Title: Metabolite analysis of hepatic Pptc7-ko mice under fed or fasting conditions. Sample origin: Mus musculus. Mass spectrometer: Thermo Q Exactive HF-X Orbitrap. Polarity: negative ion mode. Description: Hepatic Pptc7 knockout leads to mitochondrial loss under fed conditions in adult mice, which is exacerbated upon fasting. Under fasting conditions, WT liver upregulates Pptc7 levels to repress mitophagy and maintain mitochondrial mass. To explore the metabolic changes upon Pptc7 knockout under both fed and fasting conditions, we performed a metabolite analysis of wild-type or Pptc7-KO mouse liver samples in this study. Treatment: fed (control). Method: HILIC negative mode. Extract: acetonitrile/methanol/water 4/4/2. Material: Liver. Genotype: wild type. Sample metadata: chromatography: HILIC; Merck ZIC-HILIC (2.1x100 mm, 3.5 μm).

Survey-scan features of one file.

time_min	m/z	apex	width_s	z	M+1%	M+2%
5.29	116.927	3.3e6	13	-	-	-
5.29	135.970	2.7e6	5	-	-	-
5.29	250.995	1.6e6	39	-	-	-
5.29	226.056	1.5e6	17	-	-	-
5.29	301.005	1.5e6	19	-	-	-
5.29	162.939	1.3e6	275	-	-	-
5.29	248.021	1.2e6	37	-	-	-
5.29	167.016	1.2e6	13	-	-	-
5.29	199.037	6.6e5	12	-	-	-
5.29	315.174	6.0e5	18	-	-	-
5.29	79.956	1.5e6	7	-	-	-
5.30	224.085	1.3e6	20	-	-	-
5.31	165.878	1.7e6	23	-	-	-
5.31	168.021	1.5e6	40	-	-	-
5.31	166.154	1.4e6	23	-	-	-
5.32	91.029	1.2e6	3	-	-	-
5.33	85.003	2.0e6	8	-	-	-
5.34	119.975	2.6e6	7	-	-	-
5.35	124.001	2.0e6	91	-	-	-
5.36	516.288	4.5e6	23	-	-	-
5.36	84.950	3.4e6	24	-	-	-
5.36	135.970	2.7e6	12	-	-	-
5.37	165.977	8.1e5	24	-	-	-
5.42	91.029	1.0e6	3	-	-	-
5.43	85.003	2.0e6	8	-	-	-
5.43	116.024	1.9e6	92	-	-	-
5.43	167.016	9.7e5	6	-	-	-
5.49	119.975	2.7e6	16	-	-	-
5.49	244.897	1.8e6	73	-	-	-
5.49	79.956	1.2e6	3	-	-	-
5.50	116.927	3.2e6	7	-	-	-
5.50	166.054	6.9e5	37	-	-	-
5.53	135.970	2.7e6	3	-	-	-
5.54	167.016	7.9e5	11	-	-	-
5.54	79.956	1.0e6	4	-	-	-
5.56	85.003	1.9e6	5	-	-	-
5.60	135.970	2.8e6	5	-	-	-
5.62	513.524	8.7e5	7	-	-	-
5.64	85.003	2.1e6	7	-	-	-
5.64	91.029	1.2e6	8	-	-	-
5.69	116.927	3.4e6	10	-	-	-
5.69	119.975	3.0e6	30	-	-	-
5.70	135.970	2.8e6	9	-	-	-
5.71	612.260	5.9e5	49	-	-	-
5.75	599.261	6.7e5	56	-	-	-
5.77	177.040	2.1e6	19	1	10	-
5.78	91.029	1.1e6	6	-	-	-
5.79	116.927	3.0e6	7	-	-	-
5.79	215.023	1.1e6	42	-	-	-
5.83	116.024	2.0e6	15	-	-	-
5.89	91.029	1.3e6	3	-	-	-
5.90	85.003	2.1e6	12	-	-	-
5.91	116.927	3.0e6	9	-	-	-
5.94	135.970	3.0e6	10	-	-	-
5.98	135.970	2.8e6	4	-	-	-
5.98	723.478	1.2e6	36	2	87	-
5.98	91.029	1.1e6	8	-	-	-
5.98	515.032	1.0e6	18	1	31	-
5.99	151.025	2.2e6	36	-	-	-
5.99	747.516	6.2e5	16	-	-	-
6.03	116.927	2.9e6	2	-	-	-
6.03	517.284	2.5e6	67	-	-	-
6.03	746.513	1.2e6	20	-	-	-
6.03	678.291	7.5e5	56	1	39	-
6.05	513.524	1.2e6	28	-	-	-
6.07	84.950	3.5e6	35	-	-	-
6.08	135.970	2.9e6	7	-	-	-
6.08	116.927	2.8e6	13	-	-	-
6.08	116.024	2.0e6	6	-	-	-
6.08	98.948	6.6e5	120	-	-	-
6.09	91.029	1.1e6	4	-	-	-
6.11	162.982	2.0e6	350	-	-	-
6.12	158.081	2.8e6	81	1	9	-
6.12	85.003	2.3e6	6	-	-	-
6.16	91.029	1.2e6	7	-	-	-
6.17	723.517	7.5e5	20	1	24	-
6.18	85.003	2.0e6	2	-	-	-
6.20	119.975	2.4e6	3	-	-	-
6.20	85.003	2.0e6	3	-	-	-
6.20	159.964	6.3e5	236	-	-	-
6.21	84.950	3.3e6	7	-	-	-
6.21	722.513	1.2e6	26	-	-	-
6.23	191.019	1.3e6	89	-	-	-
6.24	870.527	6.5e5	16	1	52	-
6.25	119.975	2.4e6	3	-	-	-
6.25	787.512	6.2e5	23	-	-	-
6.26	91.029	1.2e6	3	-	-	-
6.27	85.003	2.0e6	4	-	-	-
6.28	786.508	1.1e6	24	-	-	-
6.28	351.220	8.0e5	78	-	-	-
6.29	119.975	2.6e6	5	-	-	-
6.31	116.927	2.6e6	6	-	-	-
6.32	84.950	3.2e6	3	-	-	-
6.32	93.008	1.6e6	146	-	-	-
6.32	116.933	9.2e5	45	-	-	-
6.33	91.029	1.2e6	4	-	-	-
6.36	190.054	1.2e6	76	-	-	-
6.37	85.003	2.4e6	5	-	-	-
6.37	792.548	1.6e6	23	1	35	-
6.37	485.282	1.3e6	63	-	-	-
